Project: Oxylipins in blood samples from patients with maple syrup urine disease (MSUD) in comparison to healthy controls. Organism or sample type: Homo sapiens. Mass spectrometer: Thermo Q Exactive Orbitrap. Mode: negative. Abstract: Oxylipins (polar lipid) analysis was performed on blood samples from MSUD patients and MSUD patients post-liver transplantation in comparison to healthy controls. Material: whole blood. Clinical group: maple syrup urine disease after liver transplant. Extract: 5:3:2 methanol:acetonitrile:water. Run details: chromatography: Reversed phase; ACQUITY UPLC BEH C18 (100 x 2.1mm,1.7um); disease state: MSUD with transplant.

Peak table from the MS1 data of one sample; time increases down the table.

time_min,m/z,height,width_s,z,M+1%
1.19,180.113,7.3e4,6,-,-
1.19,275.152,6.9e4,7,-,-
1.21,411.983,2.7e5,56,-,-
1.21,492.203,1.1e5,14,-,-
1.22,472.176,1.4e5,12,-,-
1.22,463.943,8.6e4,23,-,-
1.22,742.069,8.0e4,6,-,-
1.22,195.810,6.9e4,4,-,-
1.22,411.926,1.9e5,32,-,-
1.22,216.909,1.5e5,56,-,-
1.22,442.163,9.8e4,9,-,-
1.22,188.884,8.9e4,28,-,-
1.22,122.984,8.3e4,11,-,-
1.22,196.894,8.1e4,8,-,-
1.22,552.895,7.6e4,7,-,-
1.22,154.897,7.1e4,3,-,-
1.23,348.905,4.6e5,50,-,-
1.23,264.967,2.9e5,52,-,-
1.23,291.408,1.7e5,26,-,-
1.23,299.090,1.6e5,7,-,-
1.23,320.872,1.4e5,50,-,-
1.23,547.957,1.2e5,47,-,-
1.23,194.927,1.1e5,17,-,-
1.23,226.927,1.0e5,53,-,-
1.23,524.939,7.2e4,4,-,-
1.23,116.070,3.8e5,15,-,-
1.23,332.927,2.0e5,43,-,-
1.23,274.112,1.0e5,8,-,-
1.23,197.807,9.0e4,17,-,-
1.23,439.129,8.6e4,7,-,-
1.24,121.059,7.3e4,9,-,-
1.26,141.054,7.0e4,2,-,-
1.27,186.113,1.0e5,9,-,-
1.27,294.146,1.0e5,40,-,-
1.27,184.108,7.2e4,2,-,-
1.27,268.130,7.0e4,8,-,-
1.27,202.083,7.0e4,4,-,-
1.27,353.995,2.6e5,73,-,-
1.27,473.953,1.0e5,45,-,-
1.27,364.877,9.0e4,19,-,-
1.27,144.922,8.2e4,7,-,-
1.27,354.909,7.1e4,11,-,-
1.28,361.874,8.4e4,36,-,-
1.28,241.012,7.8e4,2,-,-
1.29,286.921,9.4e4,21,-,-
1.30,210.077,1.0e5,11,-,-
1.31,255.135,2.9e5,31,-,-
1.31,418.166,1.8e5,16,-,-
1.31,216.124,1.3e5,24,-,-
1.31,213.124,1.2e5,30,-,-
1.31,182.081,1.1e5,39,-,-
1.31,556.245,1.1e5,14,-,-
1.31,270.146,8.9e4,14,-,-
1.31,229.119,8.3e4,9,-,-
1.31,223.108,8.2e4,18,-,-
1.31,282.146,8.1e4,9,-,-
1.31,344.893,7.4e4,3,-,-
1.31,259.130,6.9e4,9,-,-
1.31,377.921,1.1e5,16,-,-
1.32,156.998,6.9e4,11,-,-
1.33,158.974,1.9e5,17,-,-
1.33,456.201,1.5e5,12,-,-
1.33,140.082,1.2e5,60,-,-
1.33,171.113,7.3e4,12,-,-
1.34,218.982,3.3e5,158,-,-
1.34,183.113,1.8e5,39,-,-
1.34,132.065,1.4e5,38,-,-
1.34,317.864,1.3e5,40,-,-
1.34,155.892,1.1e5,53,-,-
1.34,207.113,1.0e5,28,-,-
1.34,366.877,9.4e4,43,-,-
1.34,197.129,7.8e4,16,-,-
1.34,180.912,2.6e5,51,-,-
1.34,308.916,2.4e5,50,-,-
1.34,189.007,1.1e5,12,-,-
1.34,208.953,7.6e4,4,-,-
1.35,195.113,1.0e5,20,-,-
1.36,154.086,1.9e5,40,-,-
1.36,370.886,1.4e5,37,-,-
1.36,248.140,1.0e5,43,-,-
1.36,166.086,9.2e4,25,-,-
1.36,153.018,7.5e4,8,-,-
1.36,311.141,6.9e4,5,-,-
1.36,108.044,3.5e5,41,-,-
1.36,157.097,2.3e5,30,-,-
1.36,226.918,1.2e5,54,-,-
1.36,211.108,1.2e5,34,-,-
1.36,252.135,9.5e4,38,-,-
1.36,243.135,9.4e4,17,-,-
1.36,117.045,7.1e4,4,-,-
1.38,128.070,1.2e5,56,-,-
1.39,576.911,3.5e5,61,-,-
1.39,385.851,1.2e5,45,-,-
1.39,626.888,1.1e5,56,-,-
1.39,185.042,7.6e4,5,-,-
1.39,406.883,7.0e4,5,-,-
1.43,186.996,1.3e5,6,-,-
1.44,203.001,5.0e5,17,-,-
1.44,169.097,3.4e5,55,-,-
1.44,276.128,2.0e5,20,-,-
